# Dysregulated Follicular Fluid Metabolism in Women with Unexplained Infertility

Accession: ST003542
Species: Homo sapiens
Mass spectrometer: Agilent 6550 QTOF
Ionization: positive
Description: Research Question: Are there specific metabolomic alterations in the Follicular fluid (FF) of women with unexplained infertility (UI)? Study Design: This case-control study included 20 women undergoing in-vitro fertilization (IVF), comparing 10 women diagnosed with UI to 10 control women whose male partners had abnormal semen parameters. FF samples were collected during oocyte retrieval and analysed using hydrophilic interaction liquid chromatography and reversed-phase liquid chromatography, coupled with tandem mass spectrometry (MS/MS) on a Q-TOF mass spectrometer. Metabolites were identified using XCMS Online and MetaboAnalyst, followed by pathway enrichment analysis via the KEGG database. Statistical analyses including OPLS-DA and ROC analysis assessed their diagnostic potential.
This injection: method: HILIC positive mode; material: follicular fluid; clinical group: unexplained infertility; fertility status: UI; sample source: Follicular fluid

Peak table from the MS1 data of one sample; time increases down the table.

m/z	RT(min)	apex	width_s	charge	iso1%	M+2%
366.2602	2.03	1.5e3	34	-	-	-
832.6915	2.03	1.3e3	48	-	-	-
848.5482	2.06	5.9e3	67	1	51	-
874.6593	2.06	5.1e3	26	1	55	-
902.6902	2.06	3.8e3	26	-	-	-
846.6306	2.06	3.6e3	32	1	55	-
900.6738	2.06	2.4e3	23	-	-	-
767.6456	2.06	1.9e3	13	-	-	-
872.6455	2.06	1.9e3	14	-	-	-
682.5554	2.06	1.6e3	11	-	-	-
615.4495	2.06	1.2e3	26	-	-	-
830.5599	2.12	9.7e3	26	1	51	-
864.6390	2.12	5.0e3	28	1	56	-
828.5446	2.12	4.8e3	70	1	51	-
791.5713	2.12	4.6e3	28	-	-	-
850.5628	2.12	4.6e3	74	-	-	-
904.7046	2.12	4.2e3	28	1	52	-
860.6070	2.12	3.6e3	26	1	60	-
862.6223	2.12	3.5e3	31	1	49	-
846.5314	2.12	3.0e3	70	1	54	-
858.5895	2.12	3.0e3	68	1	61	-
844.5174	2.12	2.9e3	67	1	50	-
866.6517	2.12	2.8e3	74	1	42	58
889.6902	2.12	2.3e3	35	1	58	-
906.7203	2.12	2.2e3	28	-	-	-
885.6604	2.12	2.1e3	26	-	-	-
872.5436	2.12	1.6e3	23	-	-	-
857.5784	2.12	1.4e3	21	-	-	-
913.6899	2.12	1.3e3	11	-	-	-
805.5476	2.17	9.9e3	79	-	-	-
821.5212	2.17	5.4e3	74	-	-	-
887.6744	2.17	2.2e3	31	-	-	-
845.6493	2.17	1.3e3	34	-	-	-
855.6936	2.21	3.0e3	93	-	-	-
871.6843	2.33	9.8e2	25	-	-	-
754.5335	2.37	4.4e3	40	1	47	-
577.4779	2.43	6.9e3	19	-	-	-
559.4664	2.43	5.3e3	19	-	-	-
575.4610	2.43	4.4e3	23	1	40	-
557.4486	2.43	3.4e3	102	-	-	-
561.4814	2.43	3.0e3	12	-	-	-
856.7043	2.43	2.4e3	74	-	-	-
423.1666	2.43	1.6e3	40	-	-	-
533.4500	2.43	1.1e3	15	-	-	-
719.5684	2.47	5.7e3	107	-	-	-
728.5139	2.47	1.2e3	15	-	-	-
157.0245	2.47	1.2e3	25	-	-	-
124.9982	2.54	5.5e3	48	-	-	-
679.5041	2.54	4.4e3	27	1	42	-
692.5507	2.54	1.8e3	25	-	-	-
678.4964	2.59	2.6e3	27	-	-	-
412.2792	2.59	2.2e3	25	-	-	-
340.2476	2.59	1.5e3	34	-	-	-
857.7085	2.59	1.3e3	40	-	-	-
980.6509	2.59	8.2e2	12	-	-	-
416.3130	2.63	2.8e3	33	-	-	-
778.5315	2.63	1.8e3	29	-	-	-
854.6202	2.63	1.5e3	20	-	-	-
847.6257	2.63	1.2e3	12	-	-	-
528.3383	2.63	1.1e3	17	-	-	-
826.5884	2.69	4.3e3	59	1	45	-
592.4636	2.69	3.3e3	110	-	-	-
895.6200	2.69	3.0e3	25	1	47	-
358.2542	2.69	1.8e3	36	-	-	-
899.6505	2.74	6.5e3	30	1	48	25
897.6345	2.74	4.1e3	33	1	53	-
489.3121	2.74	2.6e3	39	-	-	-
151.0599	2.74	2.5e3	20	-	-	-
923.6508	2.74	1.6e3	23	-	-	-
650.5882	2.74	1.6e3	22	-	-	-
562.4163	2.74	1.4e3	45	-	-	-
925.6647	2.74	1.3e3	12	-	-	-
609.3926	2.78	7.2e3	34	1	36	-
227.1230	2.78	4.4e3	20	-	-	-
536.3653	2.78	2.7e3	72	-	-	-
637.4246	2.78	2.1e3	25	-	-	-
528.3774	2.78	1.4e3	35	-	-	-
840.5594	2.78	1.1e3	30	-	-	-
528.2658	2.87	1.1e4	34	1	34	-
776.5065	2.87	9.8e3	34	1	50	20
505.3426	2.87	2.9e3	70	-	-	-
716.5168	2.87	2.2e3	37	-	-	-
678.6194	2.87	1.4e3	17	-	-	-
598.3437	2.92	3.0e3	34	1	60	-
540.4924	2.92	2.9e3	28	-	-	-
538.4777	2.92	2.8e3	27	-	-	-
571.3534	2.92	2.5e3	81	-	-	-
268.2605	2.92	1.9e3	17	-	-	-
633.3933	2.92	1.6e3	20	-	-	-
512.4627	2.96	5.3e3	27	1	33	-
510.4453	2.96	4.1e3	12	-	-	-
802.5938	2.96	3.2e3	22	1	49	56
775.5655	3.02	6.3e3	23	-	-	-
208.1318	3.02	1.7e3	17	-	-	-
240.2300	3.07	4.1e3	80	-	-	-
538.4150	3.07	2.5e3	39	-	-	-
579.4146	3.07	1.8e3	81	-	-	-
296.1821	3.07	1.7e3	25	-	-	-
594.4784	3.07	1.7e3	84	-	-	-
483.4170	3.07	1.7e3	16	-	-	-
688.5137	3.07	1.4e3	47	-	-	-
508.3356	3.15	8.5e3	82	1	30	-
282.2767	3.15	6.1e3	66	-	-	-
952.6220	3.15	3.6e3	79	1	59	-
963.6317	3.15	3.3e3	53	1	54	-
989.6475	3.15	3.2e3	48	1	61	-
310.3075	3.15	2.6e3	91	-	-	-
578.4801	3.15	2.5e3	47	-	-	-
454.3847	3.15	2.5e3	17	-	-	-
977.6650	3.15	2.4e3	33	-	-	-
539.3846	3.15	2.2e3	71	-	-	-
644.4800	3.15	1.9e3	55	-	-	-
577.4069	3.15	1.8e3	120	-	-	-
428.3684	3.19	6.6e3	27	-	-	-
448.3385	3.19	2.6e3	23	-	-	-
343.2913	3.19	2.5e3	40	-	-	-
536.3996	3.19	2.0e3	60	-	-	-
903.8104	3.19	1.6e3	23	-	-	-
475.2184	3.24	2.3e3	63	-	-	-
483.2450	3.24	2.2e3	59	-	-	-
716.5256	3.24	1.9e3	17	-	-	-
313.2707	3.24	1.8e3	92	-	-	-
854.6671	3.24	1.8e3	12	-	-	-
492.3030	3.24	1.8e3	43	-	-	-
573.3678	3.24	1.7e3	65	-	-	-
576.4643	3.24	1.7e3	28	-	-	-
595.4862	3.24	1.7e3	65	-	-	-
422.3227	3.30	5.0e3	22	-	-	-
490.2855	3.30	4.6e3	65	-	-	-
532.3321	3.30	3.0e3	78	-	-	-
564.3238	3.30	2.7e3	39	-	-	-
532.2778	3.30	2.5e3	55	-	-	-
978.6471	3.30	2.0e3	40	-	-	-
579.4918	3.30	2.0e3	48	-	-	-
519.3970	3.30	1.9e3	57	-	-	-
283.1742	3.30	1.9e3	21	-	-	-
289.2196	3.30	1.7e3	44	-	-	-
459.2441	3.34	1.1e4	75	1	36	-
593.4661	3.34	2.2e3	101	-	-	-
555.3898	3.34	2.2e3	39	-	-	-
850.6454	3.34	1.8e3	14	-	-	-
386.3218	3.34	1.7e3	14	-	-	-
358.2918	3.42	8.3e3	31	1	24	-
396.3070	3.42	6.4e3	26	1	34	-
752.5098	3.42	2.7e3	131	-	-	-
487.2758	3.42	2.2e3	75	-	-	-
394.2912	3.47	7.0e3	31	1	30	-
592.3125	3.47	6.9e3	107	-	-	-
718.4249	3.47	5.1e3	72	1	42	-
372.1835	3.47	4.3e3	95	-	-	-
516.3020	3.47	3.5e3	74	-	-	-
574.3131	3.47	3.0e3	65	-	-	-
540.4403	3.47	2.0e3	111	-	-	-
844.6479	3.47	1.7e3	22	-	-	-
554.3876	3.52	6.0e3	62	-	-	-
576.2757	3.52	5.7e3	56	-	-	-
330.2596	3.52	4.1e3	43	-	-	-
354.1667	3.52	3.7e3	68	-	-	-
494.5612	3.52	3.2e3	61	-	-	-
592.2491	3.52	3.1e3	62	-	-	-
392.2768	3.52	2.6e3	22	-	-	-
170.1270	3.52	2.5e3	74	-	-	-
284.3285	3.52	2.4e3	113	-	-	-
309.1852	3.52	2.2e3	39	-	-	-
954.6325	3.52	1.7e3	37	-	-	-
336.1558	3.59	7.7e3	77	-	-	-
154.0959	3.59	6.2e3	77	-	-	-
714.3945	3.59	4.2e3	68	1	49	-
716.4088	3.59	3.0e3	71	-	-	-
213.1685	3.59	2.2e3	72	-	-	-
717.4094	3.59	2.2e3	39	-	-	-
533.3358	3.59	2.2e3	104	-	-	-
184.1048	3.59	1.9e3	19	-	-	-
444.3275	3.59	1.9e3	91	-	-	-
980.6523	3.59	1.9e3	40	-	-	-
563.4222	3.59	1.8e3	45	-	-	-
692.3988	3.63	3.1e3	65	-	-	-
593.5918	3.63	3.1e3	75	-	-	-
515.4079	3.63	3.1e3	59	-	-	-
152.1163	3.63	2.6e3	83	-	-	-
407.1931	3.63	2.4e3	74	-	-	-
157.1430	3.63	2.1e3	48	-	-	-
578.2736	3.63	2.1e3	43	-	-	-
564.3501	3.63	2.0e3	53	-	-	-
553.3906	3.63	1.9e3	110	-	-	-
822.7444	3.63	1.7e3	23	-	-	-
872.7612	3.68	9.2e3	35	1	56	-
900.7913	3.68	4.7e3	62	1	61	-
532.3935	3.68	4.7e3	41	-	-	-
124.0853	3.68	4.5e3	69	-	-	-
263.1037	3.68	4.4e3	71	-	-	-
848.7615	3.68	4.3e3	65	1	56	-
112.0492	3.68	3.8e3	29	-	-	-
268.1743	3.68	3.8e3	83	-	-	-
421.2077	3.68	3.2e3	77	-	-	-
160.1068	3.68	3.1e3	69	-	-	-
895.7059	3.68	2.6e3	19	-	-	-
896.7596	3.68	2.3e3	35	-	-	-
615.4563	3.68	2.0e3	25	-	-	-
681.4806	3.68	1.9e3	43	-	-	-
391.2807	3.68	1.9e3	25	-	-	-
197.1377	3.75	1.1e4	77	-	-	-
876.7917	3.75	1.1e4	62	1	54	21
213.1325	3.75	7.5e3	71	-	-	-
142.0961	3.75	6.7e3	71	-	-	-
102.1267	3.75	6.3e3	78	-	-	-
249.0743	3.75	6.2e3	58	-	-	-
227.1481	3.75	6.1e3	77	-	-	-
204.0669	3.75	6.0e3	61	-	-	-
120.0640	3.75	5.2e3	22	-	-	-
366.2604	3.75	5.0e3	35	-	-	-
356.2772	3.75	4.9e3	48	-	-	-
265.1196	3.75	4.6e3	77	-	-	-
532.4048	3.75	4.5e3	90	-	-	-
304.2972	3.75	4.5e3	103	-	-	-
898.7740	3.75	4.2e3	54	1	65	-
355.2808	3.75	4.2e3	77	-	-	-
150.1110	3.75	4.1e3	91	-	-	-
902.8062	3.75	4.0e3	68	1	59	-
279.2292	3.75	3.8e3	85	-	-	-
850.7763	3.75	3.6e3	68	1	66	-
302.3026	3.75	3.3e3	90	-	-	-
440.2720	3.75	3.3e3	63	-	-	-
137.0254	3.75	2.9e3	61	-	-	-
174.1217	3.75	2.6e3	51	-	-	-
239.1471	3.75	2.6e3	80	-	-	-
240.1242	3.75	2.5e3	68	-	-	-
114.1005	3.75	2.3e3	52	-	-	-
225.1327	3.75	2.3e3	52	-	-	-
298.1826	3.75	2.3e3	86	-	-	-
617.4686	3.75	2.2e3	62	-	-	-
846.7458	3.75	2.2e3	19	-	-	-
433.2077	3.75	2.1e3	52	-	-	-
623.6133	3.75	2.1e3	26	-	-	-
589.4519	3.75	2.0e3	19	-	-	-
186.1222	3.75	1.9e3	32	-	-	-
275.1034	3.80	9.0e3	66	-	-	-
119.0845	3.80	8.8e3	71	-	-	-
721.5000	3.80	7.4e3	58	1	73	-
159.0453	3.80	5.3e3	58	-	-	-
199.1532	3.80	5.2e3	80	-	-	-
352.1869	3.80	4.6e3	71	-	-	-
798.6251	3.80	3.4e3	12	-	-	-
380.1825	3.80	3.4e3	71	-	-	-
270.1901	3.80	3.4e3	75	-	-	-
366.1666	3.80	3.0e3	68	-	-	-
212.0939	3.80	3.0e3	68	-	-	-
218.0826	3.80	2.7e3	74	-	-	-
614.4770	3.80	2.6e3	134	-	-	-
328.1578	3.80	2.6e3	63	-	-	-
311.1606	3.80	2.3e3	61	-	-	-
680.4733	3.80	2.3e3	74	-	-	-
241.1634	3.80	2.2e3	57	-	-	-
144.1011	3.80	2.1e3	75	-	-	-
332.1608	3.80	2.1e3	22	-	-	-
425.2031	3.80	2.1e3	54	-	-	-
240.1791	3.80	2.0e3	47	-	-	-
135.0095	3.80	2.0e3	22	-	-	-
658.5031	3.80	2.0e3	117	-	-	-
168.1113	3.80	1.9e3	34	-	-	-
284.1319	3.80	1.9e3	22	-	-	-
409.2077	3.80	1.9e3	51	-	-	-
615.4504	3.80	1.8e3	56	-	-	-
302.2298	3.84	1.1e4	35	1	17	-
140.1166	3.84	7.1e3	75	-	-	-
156.1113	3.84	5.9e3	72	-	-	-
113.1062	3.84	4.6e3	77	-	-	-
485.2848	3.84	4.4e3	71	-	-	-
252.1614	3.84	4.0e3	92	-	-	-
218.2080	3.84	3.3e3	72	-	-	-
333.1101	3.84	3.2e3	63	-	-	-
138.1009	3.84	3.1e3	77	-	-	-
149.0227	3.84	3.1e3	69	-	-	-
309.1459	3.84	2.8e3	85	-	-	-
346.1397	3.84	2.6e3	71	-	-	-
516.4176	3.84	2.4e3	48	-	-	-
362.1711	3.84	2.3e3	84	-	-	-
332.3282	3.84	2.2e3	107	-	-	-
512.4979	3.84	2.2e3	53	-	-	-
348.1554	3.84	2.1e3	65	-	-	-
369.3476	3.84	2.0e3	40	-	-	-
280.1365	3.84	1.9e3	69	-	-	-
577.3959	3.84	1.9e3	48	-	-	-
326.3747	3.84	1.9e3	171	-	-	-
166.0708	3.91	1.0e4	31	-	-	-
350.1713	3.91	9.6e3	80	1	22	-
328.2456	3.91	9.6e3	38	1	20	-
340.2460	3.91	8.9e3	31	-	-	-
473.2603	3.91	7.4e3	52	1	35	-
297.1452	3.91	5.5e3	68	-	-	-
316.2094	3.91	4.9e3	80	-	-	-
576.4045	3.91	4.7e3	186	-	-	-
295.1296	3.91	3.7e3	85	-	-	-
432.2344	3.91	3.1e3	66	-	-	-
619.4834	3.91	2.6e3	71	-	-	-
397.2082	3.91	2.3e3	47	-	-	-
256.1745	3.91	2.2e3	108	-	-	-
540.5295	3.91	2.2e3	85	-	-	-
599.3815	3.91	2.2e3	83	-	-	-
412.3006	3.91	2.1e3	59	-	-	-
318.2971	3.91	2.1e3	100	-	-	-
343.2911	3.91	2.0e3	13	-	-	-
476.2483	3.91	2.0e3	96	-	-	-
155.0804	3.91	1.9e3	41	-	-	-
118.0849	3.95	7.9e3	75	-	-	-
242.1266	3.95	4.7e3	88	-	-	-
289.0871	3.95	3.4e3	72	-	-	-
201.1003	3.95	3.2e3	77	-	-	-
368.1818	3.95	3.1e3	71	-	-	-
246.2403	3.95	3.0e3	77	-	-	-
289.1185	3.95	2.8e3	75	-	-	-
327.2496	3.95	2.5e3	80	-	-	-
437.1966	3.95	2.3e3	58	-	-	-
330.3330	3.95	2.2e3	32	-	-	-
862.6182	3.95	2.2e3	34	-	-	-
593.3162	3.95	2.2e3	100	-	-	-
387.1771	3.95	2.0e3	25	-	-	-
634.4477	3.95	1.9e3	42	-	-	-
395.2321	3.95	1.8e3	36	-	-	-
250.9852	4.00	8.6e3	75	-	-	-
290.2665	4.00	5.8e3	83	-	-	-
230.2455	4.00	5.1e3	75	-	-	-
283.1299	4.00	4.7e3	61	-	-	-
423.2229	4.00	4.2e3	77	-	-	-
386.2869	4.00	3.6e3	50	-	-	-
509.2163	4.00	3.2e3	77	-	-	-
637.2998	4.00	2.8e3	38	-	-	-
545.2808	4.00	2.1e3	22	-	-	-
893.6170	4.00	2.0e3	21	-	-	-
979.7035	4.00	1.9e3	20	-	-	-
709.4846	4.00	1.7e3	31	-	-	-
300.2139	4.05	1.1e4	28	1	19	-
762.6420	4.05	7.3e3	38	-	-	-
723.5319	4.05	5.8e3	47	-	-	-
823.6541	4.05	5.6e3	28	-	-	-
821.6406	4.05	5.0e3	43	-	-	-
897.6269	4.05	4.2e3	34	1	64	-
780.5954	4.05	3.4e3	15	-	-	-
338.2296	4.05	2.7e3	20	-	-	-
311.2068	4.05	2.6e3	74	-	-	-
417.2128	4.05	2.5e3	68	-	-	-
553.2420	4.05	2.0e3	95	-	-	-
819.7079	4.05	2.0e3	27	-	-	-
591.4499	4.05	1.9e3	25	-	-	-
776.6582	4.05	1.9e3	24	-	-	-
734.6137	4.10	1.1e4	29	-	-	-
805.6135	4.10	1.0e4	25	1	63	-
312.2137	4.10	9.6e3	29	1	25	-
719.5891	4.10	4.4e3	32	-	-	-
121.0378	4.10	4.2e3	66	-	-	-
408.3199	4.10	3.5e3	18	-	-	-
230.1843	4.10	3.2e3	30	-	-	-
831.6281	4.10	3.1e3	34	1	58	-
803.5980	4.10	2.1e3	15	-	-	-
356.2387	4.10	1.8e3	21	-	-	-
841.7060	4.21	8.1e3	36	1	49	28
826.6755	4.21	6.1e3	18	-	-	-
779.5954	4.21	5.2e3	33	-	-	-
678.5520	4.21	4.9e3	32	-	-	-
358.2550	4.21	4.6e3	39	-	-	-
909.5883	4.21	2.2e3	15	-	-	-
847.6011	4.25	5.8e3	18	1	53	-
795.6593	4.25	3.4e3	16	-	-	-
925.5622	4.25	2.0e3	14	-	-	-
755.5972	4.32	9.9e3	29	1	49	-
821.5861	4.32	5.8e3	23	1	51	-
865.6452	4.32	3.4e3	23	1	55	-
867.6578	4.32	1.8e3	17	-	-	-
767.6324	4.32	1.6e3	12	-	-	-
743.5951	4.35	1.0e4	18	-	-	-
715.5676	4.35	7.7e3	17	1	50	-
774.5381	4.35	3.9e3	20	-	-	-
777.5566	4.35	3.8e3	11	-	-	-
699.5355	4.35	1.7e3	14	-	-	-
157.0245	4.35	1.4e3	20	-	-	-
748.5215	4.40	1.0e4	14	1	53	-
685.5575	4.40	8.6e3	17	1	37	-
790.5133	4.40	6.3e3	10	-	-	-
755.5446	4.40	5.7e3	20	-	-	-
778.5658	4.40	5.1e3	17	-	-	-
788.4944	4.40	5.0e3	13	1	42	-
392.2886	4.40	3.4e3	13	-	-	-
687.5403	4.40	3.2e3	26	1	51	-
611.5326	4.40	2.7e3	10	-	-	-
390.2724	4.40	2.1e3	10	-	-	-
680.4386	4.40	1.5e3	16	-	-	-
764.5137	4.44	1.1e4	14	1	55	-
627.5282	4.44	8.9e3	14	1	41	29
682.4505	4.44	7.7e3	13	1	44	-
806.5035	4.44	7.4e3	14	1	53	-
711.4766	4.44	5.2e3	13	1	44	-
661.5218	4.44	4.8e3	14	-	-	-
762.4790	4.44	4.4e3	13	-	-	-
608.4588	4.44	4.1e3	16	-	-	-
364.2574	4.44	4.0e3	13	-	-	-
949.7025	4.44	3.6e3	16	1	57	-
697.5180	4.44	3.2e3	13	-	-	-
848.5480	4.44	3.1e3	45	-	-	-
625.5127	4.44	2.8e3	11	-	-	-
701.4078	4.44	2.7e3	25	1	59	-
